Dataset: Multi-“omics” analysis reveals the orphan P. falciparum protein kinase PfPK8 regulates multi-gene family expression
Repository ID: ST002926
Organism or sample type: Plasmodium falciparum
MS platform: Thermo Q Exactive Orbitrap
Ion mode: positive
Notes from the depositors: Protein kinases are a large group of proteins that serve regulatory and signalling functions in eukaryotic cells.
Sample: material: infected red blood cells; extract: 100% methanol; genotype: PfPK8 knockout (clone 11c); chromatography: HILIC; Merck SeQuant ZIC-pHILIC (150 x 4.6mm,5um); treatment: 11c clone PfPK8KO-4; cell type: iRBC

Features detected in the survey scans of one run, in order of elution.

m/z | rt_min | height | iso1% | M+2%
239.081 | 10.91 | 2.8e5 | - | -
212.074 | 10.91 | 2.4e5 | - | -
232.154 | 10.91 | 2.1e5 | - | -
455.250 | 10.91 | 2.0e5 | - | -
334.185 | 10.91 | 1.7e5 | - | -
348.774 | 10.91 | 1.6e5 | - | -
758.568 | 10.91 | 1.6e5 | - | -
217.082 | 10.91 | 1.3e5 | - | -
260.169 | 10.91 | 1.2e5 | - | -
235.092 | 10.92 | 6.1e5 | - | -
349.264 | 10.92 | 6.0e5 | - | -
422.144 | 10.92 | 5.7e5 | 30 | -
206.139 | 10.92 | 1.9e5 | - | -
546.303 | 10.92 | 1.8e5 | - | -
281.113 | 10.92 | 1.7e5 | - | -
719.541 | 10.92 | 1.7e5 | - | -
297.144 | 10.92 | 1.3e5 | - | -
334.259 | 10.92 | 1.2e5 | - | -
203.103 | 10.92 | 1.1e5 | - | -
511.288 | 10.94 | 2.6e5 | - | -
100.112 | 10.94 | 1.8e5 | - | -
257.074 | 10.94 | 1.3e5 | - | -
477.205 | 10.96 | 6.5e5 | - | -
277.731 | 10.96 | 1.3e5 | - | -
462.232 | 10.97 | 2.6e5 | - | -
349.766 | 10.97 | 2.6e5 | - | -
407.172 | 10.99 | 2.8e5 | - | -
196.105 | 11.01 | 1.4e5 | - | -
204.123 | 11.02 | 5.8e5 | - | -
461.164 | 11.02 | 2.9e5 | 24 | -
340.805 | 11.02 | 2.0e5 | - | -
189.160 | 11.02 | 1.5e5 | - | -
526.874 | 11.02 | 1.3e5 | - | -
135.102 | 11.02 | 1.1e5 | - | -
227.114 | 11.04 | 1.1e6 | 10 | -
161.091 | 11.04 | 7.8e5 | - | -
412.711 | 11.04 | 1.7e5 | - | -
280.139 | 11.04 | 1.1e5 | - | -
439.182 | 11.06 | 6.0e5 | 30 | -
100.112 | 11.06 | 2.3e5 | - | -
